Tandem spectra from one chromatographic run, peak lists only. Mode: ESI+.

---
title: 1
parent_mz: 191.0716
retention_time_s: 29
mz_array: [100.069, 100.075, 100.082, 100.948, 100.954, 100.960, 110.059, 110.092, 114.086, 144.081, 146.907, 167.077]
intensity_array: [44, 63, 41, 44, 59, 39, 66, 51, 100, 39, 85, 59]

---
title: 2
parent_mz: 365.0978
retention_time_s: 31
mz_array: [114.099, 141.108, 145.058, 186.188, 188.178, 191.081, 192.057, 203.045, 217.024, 219.068, 228.166, 228.925, 258.017]
intensity_array: [100, 62, 53, 40, 42, 40, 49, 85, 67, 38, 76, 55, 76]

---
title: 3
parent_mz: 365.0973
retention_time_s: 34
mz_array: [145.012, 145.020, 167.126, 169.094, 183.141, 207.979, 214.961, 214.970, 223.110, 223.120, 245.084, 245.094, 255.960, 328.047]
intensity_array: [86, 79, 81, 71, 74, 71, 83, 83, 86, 76, 98, 100, 100, 83]

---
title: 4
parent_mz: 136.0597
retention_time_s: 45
mz_array: [107.035, 107.041, 107.048, 107.054]
intensity_array: [46, 100, 100, 46]

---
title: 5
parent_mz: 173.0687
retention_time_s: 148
mz_array: [96.026, 117.021, 118.061, 130.033, 145.050, 160.083]
intensity_array: [31, 79, 48, 100, 52, 76]

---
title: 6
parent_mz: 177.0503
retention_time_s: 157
mz_array: [96.986, 96.993, 96.999, 103.064, 106.038, 106.058, 108.042, 118.040, 130.083, 147.077, 150.080, 160.067]
intensity_array: [32, 46, 30, 52, 66, 100, 46, 32, 70, 32, 32, 57]

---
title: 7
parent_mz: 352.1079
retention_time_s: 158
mz_array: [99.030, 99.036, 99.042, 114.092, 114.099, 127.080, 131.078, 145.058, 145.066, 154.951, 190.950, 190.959, 222.039, 222.049]
intensity_array: [87, 95, 100, 63, 84, 79, 71, 66, 84, 68, 82, 61, 61, 82]

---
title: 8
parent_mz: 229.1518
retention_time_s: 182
mz_array: [97.061, 97.068, 102.131, 104.060, 104.975, 105.073, 125.098, 136.061, 145.058, 162.066, 167.069, 169.086, 200.024, 211.096]
intensity_array: [73, 66, 100, 71, 68, 68, 80, 54, 56, 68, 61, 66, 80, 59]

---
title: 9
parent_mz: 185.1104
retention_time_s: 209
mz_array: [99.017, 99.023, 99.030, 100.967, 100.973, 121.054, 121.061, 121.068, 134.982, 134.989, 134.997, 158.920, 158.928, 158.936]
intensity_array: [34, 57, 45, 43, 45, 45, 75, 55, 64, 100, 66, 30, 61, 52]

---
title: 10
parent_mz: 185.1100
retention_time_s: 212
mz_array: [102.099, 102.125, 105.066, 106.058, 111.000, 126.966, 127.052, 128.049, 129.050, 130.033, 147.061, 148.056]
intensity_array: [31, 100, 33, 23, 28, 17, 20, 25, 25, 40, 55, 31]

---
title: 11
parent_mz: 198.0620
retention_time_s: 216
mz_array: [96.044, 97.965, 97.971, 97.977, 98.053, 103.051, 103.058, 115.017, 115.024, 115.031, 130.062, 137.063, 137.071, 153.059]
intensity_array: [42, 38, 64, 50, 40, 60, 40, 68, 100, 64, 52, 46, 50, 42]

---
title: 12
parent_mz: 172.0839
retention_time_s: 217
mz_array: [114.092, 124.013, 127.052, 132.076, 156.036]
intensity_array: [100, 66, 66, 31, 50]

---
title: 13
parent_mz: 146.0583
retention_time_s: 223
mz_array: [125.098]
intensity_array: [100]

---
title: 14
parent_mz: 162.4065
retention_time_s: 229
mz_array: [103.064, 117.069, 119.084, 120.064]
intensity_array: [78, 56, 91, 100]

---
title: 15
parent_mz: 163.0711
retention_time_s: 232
mz_array: [95.039, 95.045, 95.051, 96.050, 100.005, 103.051, 105.040, 105.066, 107.048, 115.051, 116.055, 119.057, 120.064, 139.123]
intensity_array: [51, 63, 31, 33, 37, 30, 53, 91, 75, 100, 36, 47, 60, 42]

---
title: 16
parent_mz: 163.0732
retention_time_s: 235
mz_array: [95.026, 95.032, 95.039, 102.042, 103.051, 104.060, 105.073, 107.041, 115.058, 116.048, 120.091, 135.078]
intensity_array: [30, 44, 28, 56, 41, 54, 100, 34, 75, 39, 33, 41]

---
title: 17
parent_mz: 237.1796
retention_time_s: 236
mz_array: [95.076, 95.082, 95.088, 97.965, 102.131, 105.066, 107.081, 117.069, 119.084, 133.092, 135.115, 161.130, 162.131, 163.111]
intensity_array: [66, 89, 63, 35, 62, 55, 100, 59, 39, 84, 44, 78, 43, 38]

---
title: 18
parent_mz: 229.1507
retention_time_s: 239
mz_array: [96.082, 96.088, 100.941, 100.948, 105.073, 110.065, 115.010, 128.078, 129.028, 130.062, 131.092, 145.027, 169.119, 211.059]
intensity_array: [38, 43, 36, 46, 100, 52, 57, 48, 59, 96, 45, 45, 48, 46]

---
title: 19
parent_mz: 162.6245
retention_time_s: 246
mz_array: [95.076, 95.082, 95.088, 95.094, 96.088, 96.094, 105.066, 106.078, 107.094, 117.062, 119.084, 120.078, 129.071, 133.107]
intensity_array: [18, 24, 21, 15, 16, 13, 46, 15, 14, 25, 100, 22, 31, 14]

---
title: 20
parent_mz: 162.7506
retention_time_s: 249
mz_array: [95.082, 95.088, 95.094, 98.948, 98.954, 98.960, 103.058, 115.058, 124.063, 160.100]
intensity_array: [29, 47, 33, 27, 55, 47, 100, 43, 63, 33]

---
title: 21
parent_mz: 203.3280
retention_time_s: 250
mz_array: [95.088, 105.060, 105.066, 105.073, 105.079, 119.071, 119.077, 119.084, 119.091, 119.098, 134.098, 145.089, 145.096, 160.043]
intensity_array: [21, 42, 96, 100, 53, 23, 39, 54, 51, 33, 23, 24, 28, 22]

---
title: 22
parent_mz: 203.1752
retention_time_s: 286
mz_array: [95.076, 95.082, 95.088, 95.094, 95.101, 105.073, 107.087, 109.101, 117.062, 119.084, 128.049, 130.069, 131.070, 147.115]
intensity_array: [50, 94, 96, 55, 28, 100, 60, 29, 35, 65, 31, 28, 36, 45]

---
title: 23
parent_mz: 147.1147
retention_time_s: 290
mz_array: [131.442, 131.449]
intensity_array: [69, 100]

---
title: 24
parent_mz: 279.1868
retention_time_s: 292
mz_array: [95.082, 95.088, 105.066, 107.094, 107.107, 109.101, 119.084, 120.091, 121.103, 123.110, 133.100, 147.115, 161.130, 203.171]
intensity_array: [30, 24, 100, 30, 26, 74, 71, 46, 39, 46, 62, 75, 51, 66]

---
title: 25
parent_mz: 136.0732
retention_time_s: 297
mz_array: [118.054, 118.061, 118.068, 125.098]
intensity_array: [70, 100, 77, 40]

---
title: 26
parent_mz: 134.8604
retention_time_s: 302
mz_array: [120.970, 120.977]
intensity_array: [100, 100]

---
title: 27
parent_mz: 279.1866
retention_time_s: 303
mz_array: [95.082, 95.088, 95.094, 107.081, 108.089, 119.091, 120.085, 121.103, 123.117, 133.100, 135.115, 136.121, 147.115, 149.032]
intensity_array: [34, 34, 28, 46, 23, 29, 26, 51, 29, 43, 56, 100, 44, 25]

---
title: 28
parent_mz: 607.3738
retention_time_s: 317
mz_array: [110.045, 136.121, 209.126, 231.063, 239.185, 239.194, 239.204, 293.106, 293.117, 332.189, 336.148, 411.665, 411.690, 411.768]
intensity_array: [27, 28, 28, 32, 32, 42, 34, 28, 30, 28, 29, 100, 66, 52]

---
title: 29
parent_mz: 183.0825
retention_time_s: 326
mz_array: [97.061, 97.068, 97.074, 102.125, 107.041, 111.040, 116.966, 119.015, 125.098]
intensity_array: [44, 74, 52, 100, 74, 50, 56, 40, 40]

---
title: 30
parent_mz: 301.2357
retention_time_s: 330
mz_array: [106.065, 107.081, 107.087, 109.068, 109.075, 109.095, 119.078, 133.173, 136.076, 172.047, 172.055, 205.095, 205.104, 253.164]
intensity_array: [57, 85, 100, 67, 61, 57, 63, 61, 61, 61, 74, 67, 59, 78]

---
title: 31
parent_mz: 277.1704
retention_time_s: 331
mz_array: [107.081, 109.101, 112.983, 114.983, 119.078, 121.096, 123.110, 128.056, 135.107, 145.096, 148.041, 149.024, 175.135, 219.172]
intensity_array: [65, 48, 42, 45, 96, 45, 73, 69, 68, 100, 42, 42, 46, 45]

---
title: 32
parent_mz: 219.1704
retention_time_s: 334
mz_array: [95.076, 95.082, 95.088, 97.068, 105.060, 105.066, 105.073, 105.079, 107.081, 107.087, 107.094, 120.085, 120.091, 121.103]
intensity_array: [74, 98, 67, 50, 67, 98, 81, 46, 75, 100, 63, 48, 46, 46]

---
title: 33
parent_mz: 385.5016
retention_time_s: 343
mz_array: [109.088, 109.095, 109.101, 109.108, 145.096, 145.104, 171.107, 171.115, 211.133, 211.142, 211.151, 221.122, 221.132, 253.194]
intensity_array: [26, 80, 100, 62, 29, 28, 30, 28, 33, 39, 28, 26, 30, 27]

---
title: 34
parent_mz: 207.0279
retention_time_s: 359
mz_array: [97.958, 97.965, 105.066, 109.101, 119.078, 129.064, 131.078, 131.092, 133.041, 145.096, 147.077, 151.000, 189.015, 190.994]
intensity_array: [39, 36, 100, 32, 92, 46, 39, 40, 50, 42, 33, 46, 46, 69]

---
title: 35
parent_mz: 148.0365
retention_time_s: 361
mz_array: [102.029, 128.099, 130.033]
intensity_array: [100, 49, 58]

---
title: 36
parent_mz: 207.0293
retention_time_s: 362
mz_array: [105.066, 115.058, 116.061, 117.062, 119.078, 122.041, 131.034, 131.092, 133.100, 133.114, 143.091, 159.081, 169.979, 186.978]
intensity_array: [100, 42, 51, 66, 42, 53, 42, 64, 47, 47, 69, 46, 39, 44]

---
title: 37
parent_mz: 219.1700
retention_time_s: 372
mz_array: [95.045, 95.076, 95.082, 95.088, 95.094, 105.066, 107.081, 119.084, 121.096, 128.063, 131.085, 134.061, 134.113, 142.075]
intensity_array: [30, 48, 78, 65, 35, 50, 100, 40, 65, 29, 25, 33, 32, 50]

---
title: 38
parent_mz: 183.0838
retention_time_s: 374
mz_array: [98.954, 98.960, 98.967, 102.125, 103.129, 107.081, 109.101, 132.039, 132.076, 155.885]
intensity_array: [16, 26, 19, 100, 21, 14, 24, 37, 28, 17]

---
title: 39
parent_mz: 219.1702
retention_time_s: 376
mz_array: [102.125, 105.073, 107.081, 109.095, 119.084, 121.033, 130.076, 132.047, 135.078, 145.089, 149.016, 160.035, 174.052, 179.065]
intensity_array: [22, 16, 29, 23, 20, 33, 14, 21, 19, 15, 100, 28, 15, 18]

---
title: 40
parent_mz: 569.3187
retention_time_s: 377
mz_array: [95.088, 95.094, 137.093, 137.100, 177.158, 177.166, 219.181, 219.191, 411.665, 411.690, 509.270, 509.284, 509.298, 509.313]
intensity_array: [60, 44, 49, 46, 51, 44, 60, 44, 100, 96, 65, 69, 63, 56]

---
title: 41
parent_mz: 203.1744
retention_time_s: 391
mz_array: [95.076, 95.082, 95.088, 95.094, 105.066, 107.068, 107.100, 111.080, 118.068, 119.043, 119.084, 134.061, 135.011, 148.118]
intensity_array: [64, 100, 71, 26, 90, 18, 20, 22, 23, 18, 52, 49, 18, 16]

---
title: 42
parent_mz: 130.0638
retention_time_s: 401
mz_array: [118.953, 118.960, 118.967, 118.974]
intensity_array: [28, 81, 100, 56]

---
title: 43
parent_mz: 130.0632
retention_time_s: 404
mz_array: [125.112]
intensity_array: [100]

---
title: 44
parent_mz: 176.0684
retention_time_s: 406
mz_array: [103.058, 104.047, 110.079, 114.086, 129.057, 130.047, 132.061]
intensity_array: [100, 61, 34, 63, 71, 68, 66]

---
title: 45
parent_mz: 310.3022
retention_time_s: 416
mz_array: [95.082, 95.088, 96.082, 96.088, 113.050, 113.057, 114.092, 114.099, 114.106, 133.092, 133.100, 160.075, 161.154, 161.162]
intensity_array: [100, 86, 54, 75, 55, 61, 64, 91, 55, 68, 80, 57, 80, 57]

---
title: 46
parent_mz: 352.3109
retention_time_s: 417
mz_array: [105.066, 107.087, 114.086, 119.043, 121.103, 129.064, 133.056, 133.092, 151.093, 181.119, 210.220, 222.200, 265.911, 292.302]
intensity_array: [36, 78, 60, 32, 100, 31, 37, 32, 34, 37, 50, 46, 32, 40]

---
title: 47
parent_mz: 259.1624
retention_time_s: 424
mz_array: [95.088, 95.094, 96.082, 97.055, 105.073, 109.101, 119.084, 131.966, 133.100, 136.113, 138.054, 155.101, 201.149, 225.069]
intensity_array: [32, 27, 24, 27, 63, 100, 56, 23, 50, 27, 27, 26, 25, 52]

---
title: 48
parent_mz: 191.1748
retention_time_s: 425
mz_array: [95.082, 95.088, 96.075, 101.062, 104.053, 104.060, 105.066, 105.073, 107.081, 115.051, 115.058, 128.063, 132.960, 132.968]
intensity_array: [59, 86, 73, 57, 77, 75, 100, 98, 64, 80, 61, 61, 64, 70]

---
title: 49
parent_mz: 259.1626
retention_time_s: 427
mz_array: [97.055, 97.061, 97.068, 105.066, 105.073, 119.078, 119.084, 121.096, 121.103, 128.106, 147.108, 147.115, 211.040, 211.050]
intensity_array: [91, 100, 50, 74, 62, 48, 57, 57, 55, 45, 52, 67, 48, 60]

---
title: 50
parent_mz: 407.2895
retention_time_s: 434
mz_array: [113.091, 137.078, 166.126, 166.134, 173.090, 197.125, 197.134, 249.118, 263.133, 301.197, 319.192, 319.204, 319.215, 335.264]
intensity_array: [59, 61, 71, 78, 78, 96, 88, 62, 67, 68, 65, 100, 77, 59]

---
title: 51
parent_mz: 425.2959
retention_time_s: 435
mz_array: [107.087, 145.096, 157.100, 161.130, 169.102, 175.101, 197.125, 213.121, 225.116, 241.163, 255.158, 281.140, 411.665, 411.690]
intensity_array: [74, 81, 86, 42, 54, 45, 57, 100, 52, 43, 43, 51, 51, 55]

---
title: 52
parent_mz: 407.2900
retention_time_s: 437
mz_array: [107.081, 107.087, 121.089, 121.096, 121.103, 161.090, 161.098, 173.082, 173.090, 173.098, 200.105, 225.126, 225.135, 267.166]
intensity_array: [71, 73, 71, 96, 63, 60, 70, 78, 100, 59, 59, 67, 57, 66]

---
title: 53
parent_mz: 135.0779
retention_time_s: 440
mz_array: [125.098, 125.112]
intensity_array: [100, 100]

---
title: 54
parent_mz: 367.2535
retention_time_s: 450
mz_array: [97.068, 107.081, 107.087, 109.095, 109.101, 145.089, 145.096, 145.104, 157.092, 183.099, 183.107, 183.116, 253.174, 253.184]
intensity_array: [64, 59, 70, 59, 54, 64, 70, 59, 53, 64, 100, 77, 52, 60]

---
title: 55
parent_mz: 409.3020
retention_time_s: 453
mz_array: [95.082, 95.088, 105.066, 107.081, 107.087, 119.084, 185.124, 192.048, 192.057, 212.149, 215.120, 215.129, 215.138, 320.169]
intensity_array: [66, 70, 53, 84, 76, 57, 56, 56, 51, 51, 58, 100, 83, 56]

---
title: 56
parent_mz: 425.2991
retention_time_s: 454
mz_array: [107.081, 107.087, 121.103, 173.082, 173.090, 173.098, 173.107, 243.130, 243.139, 409.297, 409.310, 411.665, 411.690, 411.768]
intensity_array: [69, 56, 58, 60, 94, 86, 49, 66, 56, 73, 54, 100, 74, 70]

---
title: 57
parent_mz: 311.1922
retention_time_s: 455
mz_array: [95.076, 95.082, 95.088, 97.074, 103.956, 143.084, 144.081, 145.089, 149.063, 165.088, 185.132, 197.134, 206.097, 236.071]
intensity_array: [63, 100, 69, 46, 59, 66, 56, 41, 54, 46, 69, 56, 41, 44]

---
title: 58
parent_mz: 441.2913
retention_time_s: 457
mz_array: [95.076, 95.082, 95.088, 107.081, 107.087, 119.084, 119.091, 121.061, 121.089, 121.096, 121.103, 171.115, 213.122, 213.131]
intensity_array: [56, 86, 62, 64, 58, 73, 59, 56, 70, 100, 67, 57, 63, 58]

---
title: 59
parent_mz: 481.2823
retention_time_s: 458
mz_array: [95.113, 107.087, 121.096, 121.103, 121.110, 163.143, 225.116, 225.126, 379.276, 379.288, 411.665, 411.690, 411.768, 481.287]
intensity_array: [59, 53, 55, 85, 60, 57, 53, 56, 69, 65, 100, 96, 60, 88]

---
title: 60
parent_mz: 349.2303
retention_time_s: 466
mz_array: [105.066, 107.081, 117.069, 119.084, 123.117, 131.085, 143.084, 145.096, 147.115, 159.113, 165.015, 173.082, 173.132, 189.076]
intensity_array: [84, 34, 39, 36, 41, 24, 37, 63, 100, 42, 37, 26, 23, 26]

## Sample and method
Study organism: Fungi
Acquired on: micrOTOF
Preparation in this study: Crude extracts of fungal pure cultures analysed by UPLC-HR-ESI-MS/MS on a micrOTOF instrument.
Sample: method: UPLC-HR-ESI-MS/MS micrOTOF; setting: root endosphere of plants, Europe; material: crude extract of pure culture
Study: Metabolomics-based chemotaxonomy of root endophytic fungi - UPLC-HR-ESI-MS/MS dataset
